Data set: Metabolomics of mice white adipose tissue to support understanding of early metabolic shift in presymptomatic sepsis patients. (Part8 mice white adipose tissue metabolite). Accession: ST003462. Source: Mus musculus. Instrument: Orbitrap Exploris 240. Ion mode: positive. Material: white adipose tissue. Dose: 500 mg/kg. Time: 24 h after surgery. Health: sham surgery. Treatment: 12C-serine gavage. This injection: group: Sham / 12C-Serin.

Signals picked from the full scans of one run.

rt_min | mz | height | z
8.20 | 174.128 | 1.7e5 | -
8.20 | 291.253 | 1.0e5 | -
8.20 | 253.216 | 1.0e5 | -
8.22 | 311.128 | 5.1e5 | -
8.22 | 223.075 | 2.9e5 | -
8.22 | 135.080 | 2.7e5 | -
8.22 | 356.186 | 2.7e5 | -
8.22 | 451.353 | 2.3e5 | -
8.22 | 363.099 | 1.6e5 | -
8.22 | 358.222 | 1.6e5 | -
8.23 | 230.248 | 5.4e5 | -
8.23 | 344.243 | 2.8e5 | -
8.23 | 327.216 | 2.1e5 | -
8.23 | 115.039 | 1.3e5 | -
8.23 | 425.363 | 8.8e4 | -
8.23 | 784.586 | 7.8e4 | -
8.24 | 237.079 | 5.4e5 | -
8.24 | 163.039 | 4.8e5 | -
8.24 | 251.128 | 4.7e5 | -
8.24 | 129.127 | 3.3e5 | -
8.24 | 217.143 | 2.8e5 | -
8.24 | 217.162 | 1.8e5 | -
8.24 | 281.247 | 1.3e5 | -
8.24 | 165.091 | 1.3e5 | -
8.24 | 168.919 | 1.2e5 | -
8.25 | 263.081 | 4.4e5 | -
8.25 | 113.096 | 1.1e5 | -
8.25 | 158.096 | 9.1e4 | -
8.25 | 189.978 | 9.1e4 | -
8.26 | 229.143 | 5.9e5 | -
8.26 | 342.170 | 2.7e5 | -
8.26 | 99.008 | 2.6e5 | -
8.26 | 343.209 | 1.8e5 | -
8.26 | 197.117 | 1.2e5 | -
8.26 | 543.340 | 8.0e4 | -
8.27 | 225.043 | 4.7e5 | -
8.27 | 353.049 | 3.6e5 | -
8.27 | 514.325 | 2.8e5 | -
8.27 | 207.032 | 2.4e5 | -
8.27 | 296.220 | 1.6e5 | -
8.27 | 88.112 | 1.3e5 | -
8.27 | 125.096 | 1.3e5 | -
8.27 | 130.086 | 1.2e5 | -
8.27 | 115.038 | 1.2e5 | -
8.28 | 288.253 | 5.7e5 | -
8.28 | 430.888 | 5.2e5 | -
8.28 | 788.479 | 4.8e5 | -
8.28 | 425.269 | 4.7e5 | -
8.28 | 346.135 | 4.1e5 | -
8.28 | 281.051 | 4.1e5 | -
8.28 | 832.505 | 4.1e5 | -
8.28 | 432.885 | 3.9e5 | -
8.28 | 300.061 | 3.7e5 | -
8.28 | 428.891 | 2.8e5 | -
8.28 | 290.209 | 2.5e5 | -
8.28 | 452.870 | 2.2e5 | -
8.28 | 460.781 | 2.2e5 | -
8.28 | 454.867 | 2.1e5 | -
8.28 | 245.100 | 2.1e5 | -
8.28 | 83.060 | 1.3e5 | -
8.28 | 99.044 | 8.4e4 | -
8.28 | 726.022 | 7.8e4 | -
8.29 | 700.427 | 5.5e5 | -
8.29 | 744.453 | 5.3e5 | -
8.29 | 656.401 | 5.0e5 | -
8.29 | 612.374 | 3.4e5 | -
8.29 | 243.195 | 2.2e5 | -
8.30 | 267.925 | 1.6e5 | -
8.30 | 137.096 | 8.5e4 | -
8.31 | 325.201 | 5.9e5 | -
8.31 | 689.427 | 4.8e5 | 2
8.31 | 711.440 | 2.8e5 | 2
8.31 | 567.364 | 2.5e5 | -
8.31 | 733.453 | 1.3e5 | -
8.31 | 315.289 | 1.2e5 | -
8.31 | 221.190 | 1.2e5 | -
8.32 | 185.154 | 4.7e5 | -
8.32 | 167.143 | 3.6e5 | -
8.32 | 279.195 | 2.5e5 | -
8.32 | 267.157 | 2.0e5 | -
8.32 | 149.132 | 1.9e5 | -
8.32 | 72.044 | 1.0e5 | -
8.34 | 153.127 | 3.8e5 | -
8.34 | 337.271 | 3.6e5 | -
8.34 | 107.085 | 1.5e5 | -
8.34 | 244.227 | 1.4e5 | -
8.34 | 223.206 | 1.4e5 | -
8.34 | 378.813 | 1.3e5 | -
8.34 | 301.141 | 1.2e5 | -
8.34 | 151.112 | 1.0e5 | -
8.34 | 298.207 | 9.9e4 | -
8.34 | 67.054 | 8.9e4 | -
8.35 | 135.117 | 5.2e5 | -
8.35 | 315.157 | 3.4e5 | -
8.35 | 382.837 | 2.9e5 | -
8.35 | 237.185 | 2.8e5 | -
8.35 | 121.101 | 1.8e5 | -
8.35 | 263.889 | 1.4e5 | -
8.35 | 283.175 | 1.4e5 | -
8.35 | 151.148 | 1.3e5 | -
8.35 | 600.697 | 1.1e5 | -
8.36 | 920.558 | 4.9e5 | 1
8.36 | 221.117 | 4.5e5 | -
8.36 | 97.065 | 1.3e5 | -
8.36 | 228.232 | 1.1e5 | -
8.36 | 99.080 | 9.8e4 | -
8.36 | 193.143 | 7.8e4 | -
8.37 | 272.258 | 6.3e5 | -
8.37 | 392.244 | 2.8e5 | -
8.37 | 307.248 | 2.7e5 | -
8.37 | 277.180 | 2.4e5 | -
8.37 | 964.584 | 2.4e5 | -
8.37 | 698.264 | 2.3e5 | -
8.37 | 115.039 | 2.3e5 | -
8.37 | 485.811 | 1.8e5 | -
8.37 | 90.091 | 1.5e5 | -
8.37 | 89.071 | 1.0e5 | -
8.37 | 134.959 | 9.5e4 | -
8.37 | 512.795 | 8.9e4 | -
8.37 | 230.183 | 7.8e4 | -
8.38 | 101.023 | 4.9e5 | -
8.38 | 269.173 | 4.7e5 | -
8.38 | 211.169 | 4.6e5 | -
8.38 | 436.269 | 4.4e5 | -
8.38 | 119.034 | 4.3e5 | -
8.38 | 416.756 | 2.7e5 | -
8.38 | 394.743 | 2.0e5 | -
8.38 | 157.086 | 1.9e5 | -
8.38 | 313.237 | 1.0e5 | -
8.38 | 128.107 | 1.0e5 | -
8.38 | 225.132 | 9.6e4 | -
8.38 | 240.096 | 9.5e4 | -
8.38 | 775.283 | 8.9e4 | -
8.39 | 480.296 | 5.9e5 | 1
8.39 | 725.521 | 1.1e5 | 2
8.40 | 87.077 | 2.2e5 | -
8.40 | 654.259 | 1.1e5 | -
8.40 | 158.096 | 1.0e5 | -
8.40 | 521.328 | 9.8e4 | -
8.41 | 367.257 | 3.4e5 | 1
8.41 | 102.128 | 1.3e5 | -
8.42 | 330.227 | 2.9e5 | -
8.42 | 216.196 | 1.8e5 | -
8.42 | 281.117 | 1.3e5 | -
8.42 | 104.071 | 1.1e5 | -
8.42 | 211.206 | 8.9e4 | -
8.42 | 392.288 | 8.6e4 | -
8.42 | 472.781 | 6.0e4 | -
8.43 | 297.204 | 5.7e5 | -
8.43 | 183.102 | 4.9e5 | -
8.43 | 256.191 | 4.5e5 | -
8.43 | 296.222 | 2.5e5 | -
8.43 | 165.091 | 2.5e5 | -
8.43 | 86.060 | 2.5e5 | -
8.43 | 135.080 | 1.6e5 | -
8.43 | 760.585 | 1.1e5 | -
8.43 | 293.210 | 9.7e4 | -
8.43 | 699.266 | 7.0e4 | -
8.45 | 368.301 | 4.0e5 | -
8.45 | 205.159 | 2.7e5 | -
8.45 | 265.180 | 1.9e5 | -
8.45 | 315.157 | 1.6e5 | -
8.45 | 295.190 | 8.6e4 | -
8.45 | 299.062 | 7.6e4 | -
8.45 | 149.961 | 6.7e4 | -
8.46 | 198.185 | 4.5e5 | -
8.46 | 173.078 | 1.4e5 | -
8.46 | 450.771 | 1.4e5 | -
8.46 | 275.258 | 9.2e4 | -
8.47 | 289.194 | 2.5e5 | -
8.47 | 234.162 | 1.1e5 | -
8.47 | 686.439 | 8.0e4 | -
8.47 | 200.128 | 7.0e4 | -
8.48 | 165.055 | 4.2e5 | -
8.48 | 253.143 | 3.5e5 | -
8.48 | 197.081 | 3.0e5 | -
8.48 | 307.248 | 2.1e5 | -
8.48 | 235.133 | 1.2e5 | -
8.48 | 251.186 | 1.2e5 | -
8.48 | 241.180 | 7.3e4 | -
8.48 | 518.812 | 6.2e4 | -
8.49 | 366.865 | 9.9e4 | -
8.49 | 427.267 | 9.6e4 | -
8.49 | 139.112 | 8.5e4 | -
8.49 | 175.148 | 8.4e4 | -
8.49 | 89.085 | 6.8e4 | -
8.49 | 300.290 | 6.7e4 | -
8.50 | 240.232 | 4.9e5 | -
8.50 | 186.185 | 2.7e5 | -
8.50 | 279.195 | 1.6e5 | -
8.50 | 70.065 | 9.1e4 | -
8.50 | 403.233 | 7.6e4 | -
8.50 | 446.801 | 6.5e4 | -
8.51 | 263.222 | 5.4e5 | -
8.51 | 357.049 | 3.5e5 | -
8.51 | 375.060 | 1.9e5 | -
8.51 | 293.174 | 1.6e5 | -
8.51 | 368.425 | 1.0e5 | -
8.52 | 238.144 | 6.4e5 | -
8.52 | 294.206 | 4.5e5 | -
